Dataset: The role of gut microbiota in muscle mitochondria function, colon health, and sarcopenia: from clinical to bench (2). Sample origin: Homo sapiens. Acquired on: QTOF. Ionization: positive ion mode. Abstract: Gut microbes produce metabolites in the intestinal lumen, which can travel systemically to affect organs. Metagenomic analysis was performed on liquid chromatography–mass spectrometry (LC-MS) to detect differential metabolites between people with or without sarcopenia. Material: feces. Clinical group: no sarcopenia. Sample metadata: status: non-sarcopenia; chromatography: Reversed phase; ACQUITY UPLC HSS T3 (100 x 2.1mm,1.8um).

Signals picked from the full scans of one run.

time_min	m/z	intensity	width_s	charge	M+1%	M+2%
1.61	70.943	4.0e2	14	-	-	-
1.61	192.066	3.8e2	5	-	-	-
1.62	180.978	1.2e3	21	-	-	-
1.62	187.064	1.2e3	41	-	-	-
1.62	322.177	8.0e2	5	-	-	-
1.62	113.964	6.7e2	35	-	-	-
1.62	71.953	5.9e2	36	-	-	-
1.62	297.146	3.3e2	4	-	-	-
1.63	200.091	6.8e2	6	-	-	-
1.63	273.181	4.4e2	5	-	-	-
1.63	152.071	3.9e2	7	-	-	-
1.63	304.118	3.1e2	4	-	-	-
1.63	348.176	2.8e2	4	-	-	-
1.64	170.081	1.3e3	5	-	-	-
1.64	70.958	9.5e2	30	-	-	-
1.64	104.993	4.4e2	30	-	-	-
1.64	240.086	3.4e2	6	-	-	-
1.64	128.070	2.9e2	3	-	-	-
1.64	70.981	9.0e2	35	-	-	-
1.64	158.937	6.1e2	21	-	-	-
1.64	126.022	4.7e2	46	-	-	-
1.64	334.160	3.8e2	3	-	-	-
1.64	96.962	3.4e2	12	-	-	-
1.64	239.102	3.0e2	5	-	-	-
1.65	256.964	8.9e2	20	-	-	-
1.65	229.118	7.0e2	6	-	-	-
1.65	189.992	5.0e2	11	-	-	-
1.65	215.990	4.1e2	15	-	-	-
1.66	242.150	5.6e2	7	-	-	-
1.66	177.948	4.8e2	36	-	-	-
1.66	153.979	4.4e2	33	-	-	-
1.66	141.006	3.3e2	12	-	-	-
1.67	53.020	6.4e2	28	-	-	-
1.67	180.088	3.7e2	3	-	-	-
1.67	315.192	3.7e2	3	-	-	-
1.67	54.987	3.4e2	4	-	-	-
1.68	111.984	4.2e2	73	-	-	-
1.68	159.970	3.1e2	7	-	-	-
1.68	277.076	2.5e2	2	-	-	-
1.69	131.930	6.8e2	26	-	-	-
1.69	91.015	4.1e2	15	-	-	-
1.69	227.102	3.8e2	5	-	-	-
1.69	190.988	3.8e2	15	-	-	-
1.69	331.950	3.6e2	18	-	-	-
1.69	200.023	3.4e2	19	-	-	-
1.69	326.182	3.7e2	3	-	-	-
1.70	82.998	1.4e3	39	-	-	-
1.70	141.040	8.1e2	38	-	-	-
1.70	174.964	7.7e2	21	-	-	-
1.70	87.925	3.4e2	10	-	-	-
1.70	272.937	2.9e2	12	-	-	-
1.71	119.035	9.9e2	3	-	-	-
1.72	157.974	8.0e2	44	-	-	-
1.72	225.121	5.2e2	7	-	-	-
1.72	171.981	4.9e2	24	-	-	-
1.72	170.997	4.5e2	4	-	-	-
1.72	160.076	4.1e2	4	-	-	-
1.73	211.106	7.0e2	7	-	-	-
1.73	169.134	4.8e2	5	-	-	-
1.73	191.022	4.6e2	35	-	-	-
1.73	281.113	4.5e2	3	-	-	-
1.73	248.053	3.9e2	5	-	-	-
1.73	241.116	3.1e2	6	-	-	-
1.74	143.118	1.3e3	5	-	-	-
1.74	128.951	4.4e2	29	-	-	-
1.74	69.070	3.5e2	3	-	-	-
1.74	122.965	3.4e2	16	-	-	-
1.74	159.033	2.8e2	6	-	-	-
1.74	170.002	7.2e2	4	-	-	-
1.74	165.103	6.4e2	6	-	-	-
1.74	255.132	5.6e2	14	-	-	-
1.74	217.038	5.4e2	6	-	-	-
1.74	187.083	5.0e2	4	-	-	-
1.75	171.966	8.4e2	20	-	-	-
1.75	202.107	8.1e2	5	-	-	-
1.75	112.953	6.5e2	24	-	-	-
1.75	145.008	6.4e2	29	-	-	-
1.75	68.995	5.6e2	23	-	-	-
1.75	321.144	4.2e2	8	-	-	-
1.75	326.149	3.1e2	2	-	-	-
1.76	143.019	5.0e2	39	-	-	-
1.76	122.023	4.9e2	18	-	-	-
1.76	74.061	4.6e2	3	-	-	-
1.76	224.090	3.7e2	5	-	-	-
1.76	184.096	3.4e2	4	-	-	-
1.76	78.023	3.4e2	4	-	-	-
1.77	250.094	1.3e3	3	-	-	-
1.77	310.114	4.9e2	4	-	-	-
1.77	368.192	4.3e2	14	-	-	-
1.78	329.206	4.6e2	4	-	-	-
1.78	319.166	2.8e2	3	-	-	-
1.79	210.050	4.4e2	4	-	-	-
1.79	206.118	4.1e2	4	-	-	-
1.79	113.108	4.1e2	2	-	-	-
1.79	211.084	8.8e2	4	-	-	-
1.79	339.040	6.3e2	5	-	-	-
1.79	156.139	3.5e2	2	-	-	-
1.80	175.008	7.5e2	4	-	-	-
1.80	248.077	5.2e2	3	-	-	-
1.80	391.152	3.6e2	2	-	-	-
